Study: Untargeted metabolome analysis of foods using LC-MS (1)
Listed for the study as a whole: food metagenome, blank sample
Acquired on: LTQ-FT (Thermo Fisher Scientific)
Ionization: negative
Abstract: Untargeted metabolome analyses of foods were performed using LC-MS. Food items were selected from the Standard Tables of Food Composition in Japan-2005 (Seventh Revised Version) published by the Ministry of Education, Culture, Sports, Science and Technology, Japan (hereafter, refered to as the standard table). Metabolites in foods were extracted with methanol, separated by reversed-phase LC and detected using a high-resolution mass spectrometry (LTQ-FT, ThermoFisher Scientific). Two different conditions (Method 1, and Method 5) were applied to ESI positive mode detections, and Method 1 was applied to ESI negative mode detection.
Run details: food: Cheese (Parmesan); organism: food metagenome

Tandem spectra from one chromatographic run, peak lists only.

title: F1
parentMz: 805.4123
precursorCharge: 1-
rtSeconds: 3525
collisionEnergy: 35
mass_to_charge: [340.287, 358.219, 392.162, 402.416, 404.372, 406.353, 446.262, 463.337, 464.452, 473.474, 505.255, 573.177, 591.475, 593.383, 600.377, 628.417, 630.359, 646.590, 648.517, 655.360, 672.397, 690.417, 761.497]
intensity: [2, 3, 1, 2, 3, 2, 9, 7, 5, 13, 5, 2, 5, 1, 2, 1, 1, 6, 2, 1, 91, 100, 1]

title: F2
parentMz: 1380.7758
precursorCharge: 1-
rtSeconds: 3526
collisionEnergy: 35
mass_to_charge: [1293.097, 1293.818, 1294.786, 1337.675, 1338.646]
intensity: [3, 17, 1, 100, 4]

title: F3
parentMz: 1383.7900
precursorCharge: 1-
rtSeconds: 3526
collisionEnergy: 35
mass_to_charge: [1294.683, 1295.789, 1336.878, 1338.001, 1338.684, 1339.757]
intensity: [22, 2, 1, 13, 100, 7]

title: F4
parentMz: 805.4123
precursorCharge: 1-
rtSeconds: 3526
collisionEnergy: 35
mass_to_charge: [341.237, 358.158, 404.315, 405.389, 407.335, 446.220, 447.366, 463.417, 464.437, 465.413, 473.403, 474.331, 475.387, 505.223, 506.281, 591.453, 592.473, 646.440, 647.553, 648.492, 656.484, 672.431, 673.423, 674.372, 690.536, 691.426, 692.470, 762.524]
intensity: [2, 2, 2, 2, 1, 4, 7, 3, 7, 4, 5, 8, 3, 2, 2, 2, 4, 2, 5, 3, 3, 14, 84, 24, 18, 100, 24, 3]

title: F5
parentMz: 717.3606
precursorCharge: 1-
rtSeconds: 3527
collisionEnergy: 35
mass_to_charge: [224.911, 228.029, 243.135, 250.957, 304.200, 358.216, 375.274, 376.207, 413.368, 415.409, 416.416, 427.160, 429.247, 441.060, 472.246, 507.419, 558.561, 560.378, 574.586, 588.751, 600.531, 602.348, 670.634, 672.584, 685.870, 695.446, 698.627, 699.609]
intensity: [2, 4, 7, 3, 4, 3, 4, 21, 8, 100, 8, 7, 4, 3, 4, 3, 9, 6, 3, 3, 3, 83, 4, 2, 5, 6, 7, 6]

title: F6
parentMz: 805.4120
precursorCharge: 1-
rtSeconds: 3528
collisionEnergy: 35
mass_to_charge: [340.331, 358.168, 402.288, 404.246, 406.378, 446.210, 463.383, 464.323, 473.416, 505.423, 516.405, 573.344, 591.424, 600.506, 628.429, 646.525, 655.513, 672.453, 690.383, 761.679]
intensity: [3, 3, 1, 3, 2, 10, 6, 4, 15, 4, 1, 1, 4, 2, 1, 8, 2, 91, 100, 2]

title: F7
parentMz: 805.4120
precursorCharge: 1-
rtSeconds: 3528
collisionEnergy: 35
mass_to_charge: [340.240, 341.246, 359.220, 404.397, 405.246, 446.272, 447.276, 448.358, 463.523, 464.397, 465.477, 473.319, 474.434, 475.407, 505.314, 506.428, 574.540, 592.523, 601.313, 647.441, 648.397, 672.609, 673.473, 674.423, 690.527, 691.462, 692.423, 762.588]
intensity: [2, 2, 2, 1, 2, 5, 7, 2, 5, 6, 4, 6, 14, 2, 2, 5, 1, 4, 3, 6, 2, 20, 88, 20, 22, 100, 29, 2]

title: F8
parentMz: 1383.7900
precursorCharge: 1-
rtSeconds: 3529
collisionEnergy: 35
mass_to_charge: [1294.680, 1295.800, 1336.919, 1338.633, 1339.688]
intensity: [20, 1, 1, 100, 5]

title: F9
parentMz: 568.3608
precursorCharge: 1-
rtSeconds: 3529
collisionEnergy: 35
mass_to_charge: [479.211, 507.825, 508.444, 532.229]
intensity: [1, 4, 100, 4]

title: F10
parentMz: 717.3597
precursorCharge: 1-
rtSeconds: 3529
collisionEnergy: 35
mass_to_charge: [225.101, 243.154, 314.269, 316.983, 375.306, 376.239, 400.221, 413.252, 415.363, 427.414, 459.298, 472.483, 516.506, 542.516, 543.727, 558.422, 560.591, 584.171, 602.430, 629.246, 667.630, 670.857, 673.415, 678.086, 686.684, 695.079, 698.379, 699.430]
intensity: [4, 11, 3, 3, 2, 33, 3, 18, 100, 4, 2, 2, 2, 5, 3, 8, 6, 6, 88, 2, 3, 4, 11, 5, 11, 3, 7, 2]

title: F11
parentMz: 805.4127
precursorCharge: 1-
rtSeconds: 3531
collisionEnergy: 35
mass_to_charge: [328.213, 340.229, 358.227, 404.239, 406.259, 446.311, 447.300, 463.356, 464.437, 473.374, 505.353, 521.347, 535.594, 573.400, 591.497, 600.495, 620.464, 646.452, 648.595, 655.512, 672.486, 690.381, 761.588]
intensity: [1, 3, 5, 3, 1, 8, 1, 5, 6, 15, 6, 1, 1, 1, 4, 3, 1, 5, 2, 2, 90, 100, 2]

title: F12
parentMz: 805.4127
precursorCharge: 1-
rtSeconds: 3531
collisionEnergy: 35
mass_to_charge: [340.238, 358.173, 360.358, 402.214, 404.265, 406.405, 446.258, 447.358, 463.410, 464.410, 473.386, 474.425, 505.395, 506.268, 521.265, 573.344, 591.481, 592.516, 600.507, 618.515, 646.491, 647.479, 648.464, 672.433, 673.450, 690.374, 691.411, 761.486]
intensity: [2, 3, 1, 1, 4, 1, 8, 3, 4, 7, 17, 3, 5, 1, 1, 1, 5, 2, 2, 1, 6, 3, 1, 92, 40, 100, 42, 2]

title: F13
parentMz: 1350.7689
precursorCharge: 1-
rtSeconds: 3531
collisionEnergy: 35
mass_to_charge: [1175.562, 1262.729, 1306.634]
intensity: [1, 22, 100]

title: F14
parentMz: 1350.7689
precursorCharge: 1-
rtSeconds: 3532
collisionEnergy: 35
mass_to_charge: [865.599, 1262.754, 1263.712, 1289.698, 1306.685, 1307.659]
intensity: [1, 18, 17, 1, 100, 100]

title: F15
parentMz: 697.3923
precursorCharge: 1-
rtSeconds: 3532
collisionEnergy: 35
mass_to_charge: [229.069, 243.200, 257.193, 274.962, 353.306, 356.353, 371.333, 395.306, 439.367, 440.307, 484.428, 569.488, 580.336, 586.512, 653.369, 654.667, 678.111]
intensity: [1, 2, 6, 1, 4, 1, 29, 2, 100, 1, 2, 6, 1, 1, 1, 2, 1]

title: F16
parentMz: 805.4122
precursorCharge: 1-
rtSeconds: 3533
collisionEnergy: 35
mass_to_charge: [328.209, 340.261, 358.251, 402.472, 404.302, 405.471, 446.161, 447.219, 463.339, 464.330, 465.414, 473.321, 474.304, 505.304, 506.356, 573.179, 591.312, 592.456, 600.407, 646.521, 647.460, 648.421, 655.526, 672.432, 673.482, 690.396, 691.455, 761.503]
intensity: [1, 2, 3, 1, 2, 1, 10, 4, 5, 8, 1, 14, 3, 5, 2, 2, 4, 2, 1, 6, 3, 2, 1, 84, 37, 100, 37, 2]

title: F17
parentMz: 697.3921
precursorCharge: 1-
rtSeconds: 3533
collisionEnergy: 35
mass_to_charge: [208.185, 229.227, 243.066, 257.111, 353.337, 354.388, 371.219, 395.291, 439.385, 440.439, 484.449, 502.612, 536.566, 569.380, 659.333]
intensity: [1, 2, 1, 9, 8, 1, 43, 3, 100, 2, 3, 1, 2, 5, 2]

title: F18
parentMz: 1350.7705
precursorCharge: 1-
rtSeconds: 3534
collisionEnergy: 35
mass_to_charge: [1262.780, 1306.625]
intensity: [18, 100]

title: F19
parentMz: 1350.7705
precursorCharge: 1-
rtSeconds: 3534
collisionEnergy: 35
mass_to_charge: [1262.725, 1263.692, 1288.808, 1306.679, 1307.674]
intensity: [16, 10, 1, 100, 45]

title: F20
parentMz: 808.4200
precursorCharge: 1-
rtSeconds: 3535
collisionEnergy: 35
mass_to_charge: [340.145, 359.361, 360.262, 446.371, 447.390, 448.238, 464.544, 465.320, 466.385, 473.866, 474.533, 475.417, 507.403, 592.313, 593.325, 602.549, 648.378, 649.475, 650.420, 657.591, 672.584, 673.438, 674.395, 675.420, 690.449, 691.491, 692.455, 693.439]
intensity: [4, 3, 2, 4, 7, 7, 5, 4, 3, 8, 5, 8, 2, 2, 2, 3, 6, 2, 2, 2, 6, 25, 89, 27, 7, 28, 100, 34]

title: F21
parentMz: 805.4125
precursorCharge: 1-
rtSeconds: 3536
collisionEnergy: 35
mass_to_charge: [243.248, 340.255, 358.249, 360.393, 402.348, 404.298, 406.268, 446.277, 447.323, 463.366, 464.338, 473.376, 474.379, 505.356, 506.384, 573.226, 591.354, 592.453, 600.527, 620.407, 646.478, 647.519, 648.304, 655.505, 672.462, 673.444, 690.383, 691.395]
intensity: [1, 2, 3, 1, 1, 3, 2, 9, 2, 7, 6, 16, 4, 7, 2, 1, 5, 1, 2, 1, 6, 3, 1, 2, 92, 33, 100, 39]

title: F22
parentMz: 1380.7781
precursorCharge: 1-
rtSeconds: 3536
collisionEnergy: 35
mass_to_charge: [1292.772, 1336.655]
intensity: [22, 100]

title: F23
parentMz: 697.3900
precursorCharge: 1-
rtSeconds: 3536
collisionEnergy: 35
mass_to_charge: [229.225, 257.166, 328.306, 353.206, 371.268, 395.420, 439.353, 440.394, 484.459, 569.307, 580.447]
intensity: [1, 8, 2, 4, 31, 3, 100, 1, 2, 2, 1]

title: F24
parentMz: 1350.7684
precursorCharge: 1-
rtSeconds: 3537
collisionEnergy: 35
mass_to_charge: [1131.669, 1262.688, 1306.640]
intensity: [1, 18, 100]

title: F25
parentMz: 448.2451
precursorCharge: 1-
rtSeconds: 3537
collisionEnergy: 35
mass_to_charge: [130.090, 147.038, 164.083, 174.147, 184.043, 187.056, 194.191, 201.173, 202.085, 228.095, 229.068, 235.129, 239.291, 242.203, 245.246, 263.204, 273.084, 277.271, 315.288, 316.981, 359.254, 376.418, 386.306, 403.274, 404.334, 405.309, 412.200, 431.310]
intensity: [3, 8, 56, 4, 11, 5, 7, 8, 4, 100, 11, 4, 4, 8, 5, 15, 12, 11, 10, 10, 3, 10, 3, 5, 33, 3, 11, 3]

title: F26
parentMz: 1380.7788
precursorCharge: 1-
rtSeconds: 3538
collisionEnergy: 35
mass_to_charge: [1161.714, 1292.718, 1336.638]
intensity: [1, 22, 100]

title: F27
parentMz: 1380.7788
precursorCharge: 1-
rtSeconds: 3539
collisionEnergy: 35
mass_to_charge: [1161.661, 1292.745, 1293.832, 1336.706, 1337.682]
intensity: [1, 19, 3, 100, 14]

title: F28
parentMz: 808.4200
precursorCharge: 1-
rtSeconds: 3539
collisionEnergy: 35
mass_to_charge: [406.319, 407.297, 446.196, 447.157, 448.340, 449.417, 464.382, 465.339, 466.333, 473.429, 474.384, 475.434, 476.374, 506.360, 507.336, 592.462, 593.448, 648.322, 649.418, 657.511, 672.460, 673.612, 674.448, 675.500, 690.379, 691.568, 692.480, 693.409]
intensity: [2, 2, 3, 6, 6, 3, 4, 5, 3, 4, 11, 8, 2, 4, 5, 2, 5, 6, 2, 2, 6, 36, 89, 37, 7, 39, 100, 39]

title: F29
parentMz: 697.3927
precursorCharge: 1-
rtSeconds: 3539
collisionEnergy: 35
mass_to_charge: [229.270, 243.090, 257.181, 258.174, 353.205, 371.253, 372.176, 395.438, 439.344, 440.396, 484.267, 569.562, 580.345]
intensity: [1, 1, 7, 2, 3, 28, 5, 2, 100, 19, 2, 3, 1]

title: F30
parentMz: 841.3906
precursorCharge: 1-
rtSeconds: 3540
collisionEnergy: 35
mass_to_charge: [350.195, 361.311, 488.506, 494.452, 558.476, 651.457, 677.334, 711.515, 796.936, 797.570, 822.341, 823.099, 825.673]
intensity: [17, 10, 14, 16, 15, 8, 12, 100, 14, 23, 55, 16, 50]
